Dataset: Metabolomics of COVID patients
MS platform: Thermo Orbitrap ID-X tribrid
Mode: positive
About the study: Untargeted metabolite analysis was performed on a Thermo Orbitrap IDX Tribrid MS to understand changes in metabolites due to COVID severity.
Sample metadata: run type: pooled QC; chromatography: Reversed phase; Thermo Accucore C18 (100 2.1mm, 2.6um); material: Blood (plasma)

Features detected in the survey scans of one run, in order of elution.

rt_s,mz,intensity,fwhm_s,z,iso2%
744,211.0576,1.5e5,11,-,-
745,106.9639,1.1e6,13,-,-
745,173.0785,5.1e5,133,-,-
746,193.0835,4.1e5,130,-,-
746,84.0810,2.1e5,6,-,-
746,297.1310,2.8e5,70,-,-
747,135.0322,1.0e6,132,-,-
747,197.0784,3.4e5,134,-,-
747,237.1461,1.6e5,53,-,-
747,118.9791,4.8e5,109,-,-
747,120.9593,3.1e5,140,-,-
747,311.1467,3.0e5,131,-,-
747,115.0755,2.1e5,104,-,-
747,139.0753,1.8e5,17,-,-
747,173.5356,1.7e5,4,-,-
748,129.1023,6.0e5,126,-,-
748,148.0968,3.9e5,139,-,-
748,265.1046,2.4e5,43,-,-
748,279.1204,1.7e5,54,-,-
748,251.0890,1.7e5,27,-,-
748,217.1047,1.5e5,75,-,-
749,381.2975,1.2e6,49,-,-
749,295.1518,3.1e5,134,-,-
749,255.1203,1.7e5,67,-,-
750,233.1133,6.2e5,218,-,-
750,269.1360,2.7e5,80,-,-
750,86.9929,1.9e5,73,-,-
750,105.0398,1.0e6,63,-,-
750,211.0941,4.9e5,114,-,-
750,120.0198,4.1e5,131,-,-
750,289.6870,4.0e5,9,2,-
750,99.0919,3.6e5,162,-,-
750,121.9873,2.8e5,138,-,-
751,546.3530,1.1e6,9,1,6
751,298.6923,4.4e5,9,2,-
751,273.6738,4.1e5,8,2,-
751,201.0870,3.5e5,132,-,-
751,225.1098,2.8e5,132,-,-
751,291.6845,1.7e5,7,-,-
752,73.0650,8.0e5,3,-,-
752,90.9488,2.6e5,50,-,-
752,290.6491,2.2e5,9,2,-
752,267.2683,1.8e5,43,-,-
752,106.9639,1.1e6,8,-,-
752,183.0628,4.1e5,134,-,-
752,119.0554,1.9e5,119,-,-
752,139.0753,1.6e5,11,-,-
752,327.1415,1.6e5,67,-,-
752,199.0941,1.5e5,68,-,-
753,282.1644,6.6e5,9,-,-
753,282.6791,3.2e5,7,-,-
754,70.9806,1.2e6,7,-,-
754,290.6680,4.4e5,11,-,-
754,367.1726,1.7e5,58,-,-
754,121.0166,4.4e5,129,-,-
754,122.0965,4.3e5,139,-,-
754,134.0380,2.3e5,112,-,-
754,283.1517,2.2e5,31,-,-
754,183.1014,2.0e5,6,-,-
754,355.1728,1.8e5,75,-,-
755,134.0354,9.3e5,128,-,-
755,195.0991,2.4e5,115,-,-
755,73.0650,8.6e5,3,-,-
755,301.1412,7.4e5,134,-,-
755,75.0443,3.0e5,164,-,-
756,120.1020,1.5e6,14,-,-
756,227.1254,2.0e5,66,-,-
757,89.9612,4.3e5,156,-,-
757,251.1254,3.2e5,83,-,-
757,413.2661,2.5e5,24,1,-
757,174.1278,2.4e5,135,-,-
757,112.1122,1.9e5,66,-,-
757,294.9199,1.7e5,40,-,-
757,450.3576,1.6e5,14,-,-
757,519.1387,1.6e5,6,-,-
757,173.5360,1.6e5,6,-,-
757,136.9542,1.3e6,102,-,-
758,70.9806,1.4e6,8,-,-
758,159.1128,4.5e5,139,-,-
758,536.1653,4.0e5,7,1,32
758,537.5354,2.8e5,14,1,-
758,541.1207,2.4e5,6,1,-
759,559.5173,1.8e5,16,1,-
759,152.9692,5.7e5,154,-,-
760,193.0471,3.0e5,86,-,-
760,281.0485,2.1e5,116,-,-
760,107.0374,1.7e5,11,-,-
760,68.9824,6.4e5,130,-,-
760,88.0759,2.9e5,138,-,-
760,106.9437,2.6e5,110,-,-
760,154.9647,2.6e5,104,-,-
760,183.1015,2.2e5,6,-,-
760,225.0734,1.9e5,68,-,-
761,120.1020,1.5e6,26,-,-
761,104.9482,5.9e5,58,-,-
761,102.0915,2.4e5,157,-,-
762,267.0327,1.9e5,49,-,-
762,130.9652,1.7e5,13,-,-
763,357.1884,1.8e5,109,-,-
764,116.9482,9.3e5,8,-,-
765,151.0451,2.3e5,132,-,-
765,394.3468,1.9e5,8,-,-
765,183.1015,1.8e5,6,-,-
765,70.9980,1.6e5,10,-,-
766,122.9749,6.8e5,157,-,-
766,88.9686,1.5e5,88,-,-
766,167.0679,1.7e5,34,-,-
767,116.9482,9.8e5,8,-,-
767,205.9877,3.6e5,131,-,-
767,449.3600,2.0e5,7,-,-
767,427.3782,1.7e5,9,-,-
768,108.9593,4.6e5,134,-,-
768,351.1778,1.5e5,76,-,-
769,299.1467,2.4e5,126,-,-
769,211.0689,2.3e5,6,-,-
769,125.0598,1.8e5,101,-,-
769,70.9806,1.6e6,8,-,-
769,343.1727,2.3e5,79,-,-
769,340.3573,1.8e5,7,-,-
769,274.2014,1.5e5,18,-,-
771,74.0966,3.5e5,138,-,-
772,168.9804,5.6e5,138,-,-
772,183.1016,1.9e5,11,-,-
773,469.3652,4.2e5,7,1,-
774,437.3601,4.4e5,8,1,-
775,429.3727,5.4e5,7,1,-
775,267.1204,4.5e5,133,-,-
775,113.0598,1.6e5,49,-,-
776,116.9483,1.0e6,5,-,-
776,116.9884,2.7e5,13,-,-
777,308.9939,1.8e5,22,-,-
777,273.0396,1.6e5,12,-,-
778,760.5843,3.5e5,31,-,-
778,323.1467,2.4e5,134,-,-
779,392.2823,2.1e5,28,-,-
779,106.9639,1.0e6,9,-,-
779,118.9639,9.1e5,155,-,-
779,537.3949,2.9e5,15,-,-
779,86.9559,1.8e5,17,-,-
781,104.9483,5.8e5,71,-,-
781,116.9885,1.6e5,7,-,-
782,130.9652,2.0e5,10,-,-
782,173.5359,1.9e5,6,-,-
782,173.9615,3.3e5,132,-,-
782,761.5876,1.7e5,24,-,-
783,341.1571,2.6e5,83,-,-
783,239.0890,2.6e5,130,-,-
786,400.2713,4.9e5,27,-,-
786,237.0794,3.3e5,19,-,-
786,139.0754,1.5e5,9,-,-
787,391.7808,3.4e5,22,-,-
788,106.9639,9.6e5,3,-,-
789,399.7696,8.9e5,30,-,-
789,130.9652,2.5e5,7,-,-
790,316.0561,2.7e5,22,2,-
791,611.1845,3.1e5,21,-,-
792,120.1020,1.4e6,12,-,-
792,593.1578,2.0e5,8,-,-
792,317.0548,1.6e5,9,-,-
793,612.1817,2.2e5,21,-,-
793,293.0542,1.9e5,84,-,-
794,117.9894,5.2e5,81,-,-
794,116.9882,2.2e5,17,-,-
795,106.9639,1.1e6,27,-,-
795,116.9483,9.2e5,8,-,-
795,385.2801,1.6e5,18,-,-
796,183.1016,1.8e5,9,-,-
797,149.0121,1.5e6,40,-,-
797,105.0398,8.0e5,9,-,-
797,424.7774,4.4e5,32,-,-
797,422.7618,3.5e5,20,-,-
798,116.9882,3.5e5,3,-,-
799,216.9112,1.6e5,34,-,-
799,423.2635,2.7e5,9,-,-
800,610.1840,7.4e5,20,-,-
800,615.1394,2.5e5,20,-,-
800,130.9653,2.2e5,30,-,-
800,416.7888,1.7e5,21,-,-
801,101.0963,1.1e6,4,-,-
801,73.0650,9.7e5,24,-,-
801,86.9559,2.1e5,39,-,-
801,202.9320,1.6e5,44,-,-
801,371.1011,1.5e5,9,-,-
803,88.0840,3.7e5,210,-,-
803,740.5455,2.1e5,8,1,-
803,332.0303,2.0e5,17,-,-
804,226.9686,1.5e5,45,-,-
804,183.1013,1.5e5,6,-,-
804,425.2792,2.5e5,17,-,-
805,105.0398,9.0e5,14,-,-
805,149.0961,1.5e5,7,-,-
806,277.0055,3.0e5,46,-,-
806,232.9856,6.3e5,121,-,-
806,367.9912,3.3e5,135,-,-
807,291.0211,3.4e5,74,-,-
807,101.0099,2.2e5,6,-,-
808,177.0071,1.7e5,72,-,-
808,174.9914,1.5e5,32,-,-
809,144.9809,8.2e5,87,-,-
809,308.1721,2.9e5,62,-,-
